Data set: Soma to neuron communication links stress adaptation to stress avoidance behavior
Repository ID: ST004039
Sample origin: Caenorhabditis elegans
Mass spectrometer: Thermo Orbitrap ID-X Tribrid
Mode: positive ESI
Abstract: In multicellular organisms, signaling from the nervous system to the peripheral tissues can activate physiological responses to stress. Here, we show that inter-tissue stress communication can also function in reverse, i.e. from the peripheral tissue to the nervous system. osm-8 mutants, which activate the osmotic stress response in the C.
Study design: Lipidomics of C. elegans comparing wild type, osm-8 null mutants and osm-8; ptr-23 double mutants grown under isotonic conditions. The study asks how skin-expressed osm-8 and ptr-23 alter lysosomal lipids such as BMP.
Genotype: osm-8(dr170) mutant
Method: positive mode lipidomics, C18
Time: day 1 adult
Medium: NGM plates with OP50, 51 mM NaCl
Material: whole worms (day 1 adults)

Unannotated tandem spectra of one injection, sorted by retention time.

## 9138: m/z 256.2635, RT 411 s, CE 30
[256.263,1000]
[237.461,153]
[186.846,145]
[73.634,143]

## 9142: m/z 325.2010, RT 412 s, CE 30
[59.827,1000]
[69.990,991]
[215.584,929]
[157.707,897]
[179.494,897]
[85.298,867]
[77.208,743]

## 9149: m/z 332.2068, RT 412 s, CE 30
[169.086,1000]
[88.112,788]
[163.309,447]
[123.704,409]
[100.821,395]
[113.059,393]

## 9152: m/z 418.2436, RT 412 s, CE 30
[88.112,1000]
[59.061,527]
[74.097,468]
[241.912,410]
[382.931,380]

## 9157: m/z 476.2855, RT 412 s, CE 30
[88.112,1000]
[59.060,771]
[75.971,431]
[373.271,406]
[220.168,379]
[377.740,366]
[161.186,354]

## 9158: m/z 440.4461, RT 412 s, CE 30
[440.448,1000]
[340.359,310]
[71.897,170]
[181.128,153]
[88.112,147]
[183.898,146]
[142.967,130]

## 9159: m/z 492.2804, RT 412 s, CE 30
[102.128,1000]
[59.060,723]
[88.112,569]
[74.096,394]

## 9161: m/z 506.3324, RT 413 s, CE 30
[88.112,1000]
[99.044,368]
[59.060,324]
[97.064,263]

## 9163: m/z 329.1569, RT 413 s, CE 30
[255.120,1000]
[329.154,961]
[179.224,838]
[52.921,788]
[70.981,759]
[154.865,739]

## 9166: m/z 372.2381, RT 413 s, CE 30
[88.112,1000]
[286.201,310]
[71.907,292]
[99.058,239]

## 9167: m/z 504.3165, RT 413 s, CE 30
[88.112,1000]
[59.060,648]
[389.985,431]
[102.127,378]
[358.389,349]

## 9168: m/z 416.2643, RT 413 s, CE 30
[88.112,1000]
[59.060,437]
[54.056,377]
[148.936,319]

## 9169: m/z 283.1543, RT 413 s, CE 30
[248.854,1000]
[177.479,934]
[201.573,907]
[274.388,893]
[74.506,865]
[149.172,861]
[70.330,844]

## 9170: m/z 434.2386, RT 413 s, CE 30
[88.112,1000]
[74.096,654]
[113.060,469]
[292.335,458]
[118.077,420]

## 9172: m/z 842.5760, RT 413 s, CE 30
[184.073,1000]
[100.900,50]
[248.128,48]
[441.088,47]
[462.770,47]

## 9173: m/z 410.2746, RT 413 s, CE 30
[82.993,1000]
[72.349,997]
[51.688,972]
[106.912,933]
[195.959,896]

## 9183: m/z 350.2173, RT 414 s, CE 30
[269.713,1000]
[60.377,989]
[66.446,969]

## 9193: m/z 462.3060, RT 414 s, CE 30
[88.112,1000]
[431.280,515]
[59.060,502]
[69.957,438]
[102.127,427]

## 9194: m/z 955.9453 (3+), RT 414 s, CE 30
[955.948,1000]
[216.123,243]
[202.108,191]
[285.183,182]
[284.188,109]
[485.286,105]
[884.900,79]
[476.317,75]
[1342.321,72]
[855.551,70]
[367.261,69]
[567.369,67]
[817.522,64]
[817.875,63]
[768.471,60]
[1051.630,59]
[467.313,55]
[1257.277,53]
[568.358,52]
[533.334,52]
[759.497,52]
[1151.739,52]
[1011.685,51]
[618.404,51]
[385.270,48]
[709.445,48]
[1492.666,47]
[969.018,45]
[1341.847,43]
[416.327,43]

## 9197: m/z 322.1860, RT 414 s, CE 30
[240.268,1000]
[142.865,781]
[137.866,761]
[57.033,736]

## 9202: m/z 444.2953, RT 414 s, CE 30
[88.112,1000]
[102.128,678]
[59.060,649]
[410.715,420]

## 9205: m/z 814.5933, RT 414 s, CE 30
[184.073,1000]
[86.096,36]
[125.000,23]

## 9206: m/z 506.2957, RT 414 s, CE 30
[88.112,1000]
[99.044,344]
[59.061,313]
[95.910,312]
[100.028,271]
[63.909,266]

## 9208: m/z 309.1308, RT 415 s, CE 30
[309.130,1000]
[121.101,822]
[176.151,686]

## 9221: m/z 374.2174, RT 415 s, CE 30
[88.112,1000]
[59.060,307]
[233.831,244]
[89.901,196]

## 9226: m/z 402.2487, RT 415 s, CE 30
[88.112,1000]
[102.128,680]
[152.580,334]
[68.654,302]
[75.394,283]
[102.437,283]
[50.049,279]

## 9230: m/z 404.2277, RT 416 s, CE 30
[88.112,1000]
[99.044,217]
[89.889,213]
[112.912,186]

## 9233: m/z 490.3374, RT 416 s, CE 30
[88.112,1000]
[59.061,396]
[195.983,262]
[123.082,215]

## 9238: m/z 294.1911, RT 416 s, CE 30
[221.119,1000]
[106.421,955]
[78.403,941]
[78.301,910]
[145.512,867]
[135.096,864]
[249.748,863]
[82.741,825]

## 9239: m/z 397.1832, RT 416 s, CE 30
[111.117,1000]
[346.418,979]
[113.113,884]
[125.003,874]
[332.769,855]
[53.007,842]
[59.944,835]
[123.042,824]

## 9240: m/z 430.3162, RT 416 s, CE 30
[88.112,1000]
[102.128,481]
[147.920,391]
[115.992,295]

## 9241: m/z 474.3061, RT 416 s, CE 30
[88.112,1000]
[59.060,338]
[74.096,312]
[164.333,277]
[83.301,254]

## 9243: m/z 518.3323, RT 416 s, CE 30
[88.112,1000]
[59.060,791]
[140.245,627]
[351.685,562]
[56.364,486]

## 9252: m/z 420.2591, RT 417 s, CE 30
[97.065,1000]
[59.060,809]
[59.055,743]
[82.867,698]
[113.059,695]

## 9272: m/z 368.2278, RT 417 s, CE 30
[97.042,1000]
[261.416,990]
[118.344,938]
[53.339,874]
[134.763,817]
[60.183,812]
[116.688,803]

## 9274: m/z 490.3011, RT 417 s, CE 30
[88.112,1000]
[59.061,421]
[480.056,259]
[59.169,244]
[148.320,237]
[75.460,216]

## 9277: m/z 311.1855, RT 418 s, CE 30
[123.081,1000]
[51.057,792]
[168.961,727]
[108.038,667]

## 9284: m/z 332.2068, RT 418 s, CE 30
[88.112,1000]
[169.086,640]
[243.294,500]
[83.077,489]

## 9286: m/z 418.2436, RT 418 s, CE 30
[88.112,1000]
[60.081,413]
[221.846,374]
[229.816,366]
[59.060,349]
[321.952,331]
[215.967,314]

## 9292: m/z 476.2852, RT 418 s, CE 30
[59.060,1000]
[88.112,805]
[102.128,631]
[449.870,471]
[356.220,462]
[362.128,447]
[137.150,354]
